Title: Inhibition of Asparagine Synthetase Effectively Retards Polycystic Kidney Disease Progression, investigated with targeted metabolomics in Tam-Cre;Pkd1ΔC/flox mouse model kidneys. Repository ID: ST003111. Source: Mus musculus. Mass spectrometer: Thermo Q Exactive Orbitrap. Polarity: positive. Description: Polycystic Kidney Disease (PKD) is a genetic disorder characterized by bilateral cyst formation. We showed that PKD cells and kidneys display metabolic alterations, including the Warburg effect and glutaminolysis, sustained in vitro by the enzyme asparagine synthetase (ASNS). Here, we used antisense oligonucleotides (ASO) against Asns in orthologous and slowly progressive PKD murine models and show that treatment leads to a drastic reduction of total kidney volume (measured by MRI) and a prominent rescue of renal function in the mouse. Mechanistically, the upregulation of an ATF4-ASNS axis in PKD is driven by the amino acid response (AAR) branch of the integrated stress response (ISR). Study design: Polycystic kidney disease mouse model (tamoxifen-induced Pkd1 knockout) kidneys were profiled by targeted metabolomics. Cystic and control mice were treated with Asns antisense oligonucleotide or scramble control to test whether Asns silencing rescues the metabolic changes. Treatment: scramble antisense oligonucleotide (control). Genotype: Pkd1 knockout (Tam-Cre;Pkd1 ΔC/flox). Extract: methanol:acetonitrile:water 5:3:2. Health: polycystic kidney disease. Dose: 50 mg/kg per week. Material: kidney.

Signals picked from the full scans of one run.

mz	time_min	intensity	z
746.527	3.20	9.8e4	2
691.970	3.20	8.3e4	2
749.004	3.20	6.6e4	2
128.118	3.20	1.1e6	-
667.479	3.21	1.7e5	2
669.957	3.21	8.5e4	2
645.466	3.22	1.7e5	2
725.015	3.22	1.1e5	-
647.943	3.22	1.1e5	2
726.991	3.22	7.9e4	2
724.513	3.22	7.1e4	-
87.092	3.23	1.3e6	-
128.118	3.23	1.2e6	-
97.076	3.23	1.0e6	-
126.103	3.23	9.3e5	-
112.087	3.23	5.7e5	-
153.113	3.23	5.4e5	-
167.129	3.23	2.8e5	-
115.050	3.23	2.1e5	-
152.118	3.23	1.5e5	-
194.140	3.23	1.3e5	-
702.500	3.23	1.2e5	2
704.977	3.23	6.9e4	2
646.469	3.23	5.9e4	-
623.453	3.24	1.5e5	1
625.930	3.24	1.0e5	2
110.020	3.25	1.5e6	-
610.184	3.25	4.8e5	1
680.487	3.25	1.4e5	2
623.954	3.25	9.8e4	2
601.440	3.25	1.5e5	-
682.964	3.25	6.9e4	2
603.917	3.25	6.8e4	2
628.195	3.27	1.7e5	1
601.941	3.27	9.3e4	2
660.951	3.27	6.4e4	2
658.474	3.27	1.1e5	2
110.522	3.27	1.1e5	-
613.182	3.27	8.0e4	-
579.426	3.28	1.1e5	2
725.531	3.28	2.2e5	-
581.904	3.28	8.1e4	2
636.461	3.29	1.4e5	2
638.938	3.29	6.4e4	2
126.103	3.30	7.5e5	-
557.413	3.30	1.1e5	2
559.891	3.30	6.2e4	2
616.925	3.30	6.1e4	2
107.061	3.30	3.4e5	-
125.071	3.30	2.2e5	-
100.063	3.30	1.9e5	-
82.048	3.30	1.9e5	-
112.063	3.30	7.5e4	-
327.093	3.30	6.2e4	-
105.045	3.30	6.0e4	-
123.079	3.31	1.1e6	-
163.098	3.31	9.0e5	-
176.106	3.31	3.1e5	-
84.081	3.31	3.0e5	-
202.109	3.31	2.5e5	-
100.040	3.31	2.0e5	-
121.064	3.31	1.7e5	-
174.090	3.31	1.2e5	-
141.085	3.31	1.1e5	-
149.095	3.31	9.9e4	-
162.090	3.31	9.6e4	-
197.103	3.31	9.0e4	-
71.060	3.31	8.4e4	-
80.049	3.31	2.6e5	-
535.400	3.31	8.9e4	2
614.447	3.31	8.3e4	-
427.339	3.32	2.1e5	1
422.384	3.32	1.4e5	-
110.071	3.32	1.2e6	-
148.087	3.32	1.6e5	-
592.434	3.32	6.9e4	2
112.095	3.32	6.8e4	-
139.123	3.32	6.6e4	-
163.098	3.33	1.0e6	-
152.082	3.33	1.1e5	-
513.387	3.33	7.8e4	2
96.068	3.33	3.5e5	-
163.098	3.34	7.1e5	-
111.020	3.34	3.7e5	-
119.082	3.34	6.9e4	-
97.076	3.35	1.4e6	-
126.103	3.35	1.2e6	1
153.113	3.35	6.1e5	-
99.092	3.35	4.9e5	-
113.107	3.35	4.4e5	-
167.129	3.35	4.0e5	-
140.118	3.35	2.7e5	-
125.107	3.35	2.6e5	-
72.081	3.35	2.4e5	-
109.076	3.35	2.2e5	-
152.118	3.35	2.2e5	-
114.103	3.35	2.2e5	-
169.145	3.35	2.0e5	-
110.522	3.35	1.3e5	-
166.134	3.35	1.1e5	-
142.134	3.35	1.0e5	-
193.145	3.35	9.1e4	-
191.129	3.35	6.4e4	-
515.865	3.35	6.4e4	-
370.277	3.35	1.2e5	1
746.510	3.35	8.1e4	1
724.528	3.36	5.2e5	-
111.020	3.36	4.7e5	-
454.293	3.36	3.1e5	1
792.554	3.36	2.9e5	1
726.534	3.36	7.3e4	-
491.374	3.36	7.1e4	2
104.107	3.38	7.5e4	-
153.113	3.38	6.5e5	-
181.145	3.38	1.3e5	-
110.522	3.39	8.6e4	-
110.071	3.40	1.3e6	-
163.098	3.40	9.6e5	1
122.071	3.40	5.9e5	-
95.061	3.40	5.8e5	-
98.071	3.40	3.9e5	-
100.063	3.40	3.0e5	-
138.066	3.40	1.6e5	-
76.039	3.40	1.5e5	-
120.056	3.40	1.5e5	-
72.044	3.40	1.2e5	-
119.086	3.40	1.1e5	-
142.098	3.40	1.1e5	-
118.050	3.40	6.2e4	-
82.053	3.41	2.1e5	-
557.095	3.42	1.1e5	-
68.049	3.42	1.0e5	-
542.121	3.42	7.9e4	-
564.197	3.42	6.5e4	1
202.078	3.43	8.5e5	-
541.121	3.44	2.0e5	-
140.082	3.45	1.4e6	-
519.139	3.46	1.1e5	-
256.263	3.46	8.1e4	-
510.355	3.46	6.7e4	-
538.162	3.46	9.5e5	1
97.076	3.47	1.3e6	-
111.092	3.47	9.1e5	-
126.103	3.47	9.1e5	-
112.087	3.47	6.7e5	-
151.098	3.47	3.9e5	-
70.065	3.47	3.6e5	-
155.129	3.47	3.1e5	-
177.113	3.47	2.4e5	-
101.108	3.47	1.8e5	-
150.103	3.47	1.6e5	-
179.129	3.47	1.6e5	-
194.140	3.47	1.5e5	-
154.134	3.47	1.1e5	-
178.134	3.47	8.6e4	-
164.118	3.47	8.3e4	-
793.529	3.47	7.2e4	-
139.123	3.47	7.0e4	-
142.134	3.47	1.0e5	-
284.295	3.47	6.0e4	-
111.020	3.48	4.6e5	-
110.071	3.49	1.2e6	-
129.066	3.49	2.7e5	-
115.087	3.49	1.2e5	-
140.082	3.50	1.3e6	-
128.118	3.50	1.3e6	-
101.071	3.50	8.7e5	1
101.035	3.50	4.9e5	-
96.068	3.50	4.5e5	-
138.103	3.50	3.4e5	1
131.082	3.50	2.9e5	-
175.098	3.50	1.9e5	-
200.093	3.50	1.6e5	-
87.055	3.50	7.5e4	-
310.310	3.50	1.5e5	-
144.982	3.51	6.7e5	-
140.082	3.53	1.5e6	-
98.071	3.53	3.9e5	-
87.092	3.54	1.5e6	-
110.071	3.54	1.4e6	-
128.118	3.54	1.2e6	1
126.103	3.54	1.0e6	-
111.092	3.54	8.8e5	-
112.087	3.54	6.1e5	-
99.092	3.54	4.0e5	-
113.107	3.54	2.9e5	-
131.082	3.54	2.7e5	-
70.065	3.54	2.5e5	-
125.107	3.54	1.6e5	-
110.522	3.54	1.3e5	-
139.098	3.54	7.7e4	-
680.480	3.55	1.9e5	-
100.063	3.55	3.0e5	-
175.098	3.55	1.6e5	-
164.101	3.55	9.3e4	-
111.020	3.56	4.6e5	-
117.066	3.56	1.0e5	-
594.494	3.56	8.8e4	1
110.522	3.56	8.2e4	-
480.426	3.56	8.1e4	1
663.454	3.56	1.5e5	1
681.484	3.56	8.1e4	-
685.436	3.57	2.7e5	-
480.308	3.57	1.5e5	-
708.512	3.57	1.0e5	1
181.108	3.57	7.1e4	-
706.496	3.57	1.4e5	1
430.381	3.57	1.2e5	-
123.079	3.58	1.3e6	-
485.381	3.58	1.2e5	1
170.092	3.58	9.6e4	-
686.439	3.58	1.2e5	-
429.373	3.58	6.4e4	-
175.098	3.59	2.3e5	-
135.067	3.59	7.6e4	-
156.077	3.59	7.1e4	-
110.522	3.59	1.0e5	-
110.071	3.60	1.3e6	-
101.035	3.60	5.6e5	-
86.080	3.60	2.7e5	-
129.066	3.60	2.7e5	-
115.050	3.60	2.3e5	-
124.083	3.60	8.8e4	-
140.082	3.61	1.4e6	-
95.061	3.61	6.0e5	-
125.071	3.61	2.3e5	-
96.056	3.61	2.2e5	-
114.074	3.61	2.1e5	-
72.044	3.61	1.1e5	-
102.055	3.61	9.5e4	-
111.020	3.62	4.4e5	-
108.068	3.63	1.9e5	-
369.352	3.64	1.5e6	1
97.076	3.64	1.4e6	-
87.092	3.64	1.2e6	-
163.098	3.64	1.1e6	-
122.071	3.64	7.4e5	-
153.113	3.64	6.6e5	-
136.087	3.64	5.1e5	-
179.093	3.64	5.1e5	-
161.082	3.64	4.1e5	-
138.103	3.64	3.9e5	-
149.082	3.64	3.7e5	1
167.093	3.64	2.4e5	-
109.076	3.64	2.3e5	-
175.098	3.64	2.2e5	-
135.079	3.64	1.9e5	-
148.087	3.64	1.8e5	-
150.103	3.64	1.8e5	-
192.124	3.64	1.8e5	-
152.082	3.64	1.7e5	-
120.056	3.64	1.7e5	-
200.093	3.64	1.5e5	-
134.071	3.64	1.2e5	-
154.097	3.64	1.1e5	-
176.093	3.64	1.0e5	-
162.090	3.64	9.9e4	-
196.156	3.64	9.0e4	-
159.067	3.64	8.6e4	-
177.077	3.64	8.0e4	-
173.082	3.64	7.3e4	-
216.124	3.64	6.3e4	-
220.119	3.64	5.9e4	-
178.109	3.64	1.4e5	-
180.124	3.64	1.3e5	-
545.343	3.65	8.7e4	-
160.074	3.66	1.9e5	-
190.109	3.66	1.6e5	-
137.082	3.66	1.3e5	-
188.093	3.66	1.3e5	-
165.077	3.66	1.2e5	-
108.056	3.66	1.2e5	-
204.124	3.66	1.1e5	-
147.067	3.66	9.0e4	-
229.120	3.66	7.0e4	-
208.156	3.66	6.9e4	-
193.145	3.66	6.4e4	-
126.066	3.66	6.3e4	-
123.079	3.67	1.3e6	-
107.061	3.67	3.2e5	-
82.053	3.67	2.0e5	-
140.118	3.67	1.5e5	-
125.107	3.67	1.5e5	-
151.098	3.67	3.8e5	-
358.277	3.67	1.2e5	-
98.080	3.67	6.2e4	-
110.522	3.68	9.6e4	-
111.020	3.69	4.6e5	-
87.092	3.69	1.2e6	-
163.098	3.70	7.8e5	-
175.098	3.70	1.6e5	-
104.107	3.71	1.4e5	-
79.029	3.71	1.3e5	-
175.098	3.73	1.1e5	-
149.023	3.73	5.9e4	-
87.092	3.74	1.4e6	-
128.118	3.74	1.3e6	-
391.284	3.74	1.1e6	1
97.076	3.74	1.0e6	-
126.103	3.74	9.3e5	-
111.092	3.74	9.1e5	-
413.266	3.74	6.7e5	1
122.071	3.74	5.0e5	-
70.065	3.74	2.7e5	-
140.118	3.74	1.8e5	-
101.108	3.74	1.7e5	-
125.107	3.74	1.3e5	-
110.522	3.74	1.1e5	-
429.240	3.74	6.2e4	-
299.110	3.75	1.4e5	-
115.087	3.75	1.2e5	-
393.298	3.75	4.2e5	1
371.316	3.75	1.2e5	-
217.105	3.76	2.3e5	-
746.510	3.76	1.4e5	1
830.061	3.76	1.2e5	-
748.528	3.76	1.1e5	-
87.055	3.76	9.9e4	-
566.322	3.76	9.6e4	-
448.291	3.76	9.0e4	-
814.537	3.76	7.0e4	-
90.977	3.77	1.4e6	-
832.584	3.77	1.0e6	1
425.215	3.77	9.6e5	1
768.555	3.77	7.4e5	1
790.538	3.77	7.3e5	-
780.553	3.77	7.2e5	1
590.322	3.77	6.8e5	1
158.964	3.77	6.2e5	-
724.528	3.77	5.4e5	1
786.505	3.77	4.8e5	1
88.112	3.77	4.4e5	-
792.554	3.77	4.2e5	1
750.544	3.77	3.6e5	1
69.045	3.77	3.5e5	-
872.539	3.77	3.5e5	1
362.926	3.77	3.2e5	-
762.507	3.77	3.2e5	1
430.914	3.77	2.8e5	-
754.537	3.77	2.6e5	-
806.062	3.77	2.5e5	1
294.939	3.77	2.4e5	-
896.539	3.77	2.2e5	1
794.062	3.77	2.2e5	2
816.553	3.77	2.1e5	2
194.118	3.77	2.0e5	-
854.569	3.77	2.0e5	1
772.526	3.77	1.9e5	1
812.520	3.77	1.9e5	1
248.164	3.77	1.7e5	-
243.942	3.77	1.7e5	-
118.123	3.77	1.6e5	-
107.967	3.77	1.3e5	-
831.068	3.77	1.3e5	-
258.146	3.77	1.3e5	-
784.489	3.77	1.3e5	-
812.559	3.77	1.2e5	-
776.560	3.77	1.2e5	1
850.555	3.77	1.2e5	-
216.923	3.77	1.2e5	-
793.053	3.77	1.0e5	-
141.102	3.77	9.9e4	-
105.043	3.77	9.7e4	-
92.062	3.77	9.5e4	-
774.544	3.77	8.8e4	-
781.053	3.77	8.7e4	-
767.542	3.77	8.6e4	-
84.510	3.77	8.1e4	-
162.907	3.77	6.9e4	-
658.309	3.77	6.9e4	-
337.178	3.77	6.0e4	-
101.071	3.77	1.1e6	-
128.118	3.77	8.9e5	-
165.114	3.77	7.0e5	-
756.552	3.77	6.8e5	1
725.557	3.77	5.8e5	1
330.204	3.77	3.1e5	-
121.966	3.77	3.1e5	-
289.177	3.77	3.1e5	-
130.159	3.77	3.0e5	-
852.552	3.77	2.8e5	1
812.611	3.77	2.6e5	1
242.925	3.77	2.2e5	-
805.054	3.77	2.2e5	-
87.064	3.77	2.0e5	-
115.123	3.77	1.7e5	-
345.898	3.77	1.7e5	-
249.915	3.77	1.6e5	-
441.189	3.77	1.6e5	-
788.557	3.77	1.6e5	1
206.140	3.77	1.5e5	-
123.964	3.77	1.5e5	-
158.154	3.77	1.5e5	-
277.910	3.77	1.4e5	-
413.885	3.77	1.2e5	-
178.123	3.77	9.6e4	-
545.343	3.77	9.3e4	-
745.558	3.77	9.3e4	-
783.070	3.77	9.2e4	-
572.335	3.77	9.0e4	-
